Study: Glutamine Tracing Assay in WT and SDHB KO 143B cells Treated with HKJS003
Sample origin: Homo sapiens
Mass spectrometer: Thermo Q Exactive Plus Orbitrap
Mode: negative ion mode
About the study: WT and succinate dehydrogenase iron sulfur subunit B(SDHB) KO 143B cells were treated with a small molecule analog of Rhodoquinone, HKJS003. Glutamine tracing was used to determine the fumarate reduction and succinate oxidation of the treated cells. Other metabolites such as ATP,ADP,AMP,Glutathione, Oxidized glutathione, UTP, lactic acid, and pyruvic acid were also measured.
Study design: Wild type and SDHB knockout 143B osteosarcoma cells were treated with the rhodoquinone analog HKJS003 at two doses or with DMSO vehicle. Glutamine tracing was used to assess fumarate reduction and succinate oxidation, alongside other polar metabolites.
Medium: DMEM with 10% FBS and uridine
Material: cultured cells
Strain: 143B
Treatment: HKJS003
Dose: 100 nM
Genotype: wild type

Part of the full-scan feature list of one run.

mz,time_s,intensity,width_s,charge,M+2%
94.040,323,7.2e4,6,-,-
142.050,323,6.9e4,11,-,-
113.060,323,6.4e4,10,-,-
265.121,323,6.2e4,11,-,-
206.163,323,6.0e4,6,-,-
323.157,323,6.1e4,11,-,-
241.121,323,5.9e4,6,-,-
225.089,324,3.0e5,6,-,-
313.931,324,1.2e5,17,-,-
209.949,324,8.9e4,10,-,-
188.077,324,8.0e4,13,-,-
119.043,324,6.3e4,6,-,-
96.044,324,6.2e4,26,-,-
168.077,324,6.2e4,6,-,-
194.057,324,6.1e4,6,-,-
284.161,324,5.9e4,10,-,-
283.164,326,2.1e5,13,1,-
131.070,326,7.3e4,24,-,-
552.298,326,6.9e4,70,-,-
228.070,326,5.7e4,4,-,-
235.953,327,1.8e5,15,-,-
130.134,327,8.2e4,14,-,-
206.046,327,7.2e4,14,-,-
213.149,327,7.1e4,14,-,-
304.053,328,9.9e4,18,-,-
117.020,330,2.4e5,9,-,-
130.092,330,2.0e5,7,-,-
193.073,330,1.7e5,4,-,-
243.100,330,1.6e5,4,-,-
255.100,330,1.6e5,7,-,-
122.071,330,1.5e5,27,-,-
229.084,330,1.5e5,3,-,-
176.046,330,1.4e5,11,-,-
182.047,330,1.3e5,6,-,-
185.046,330,1.2e5,6,-,-
266.116,330,1.1e5,3,-,-
172.070,330,1.1e5,16,-,-
149.035,330,8.9e4,11,-,-
212.057,330,8.8e4,9,-,-
121.059,330,8.2e4,7,-,-
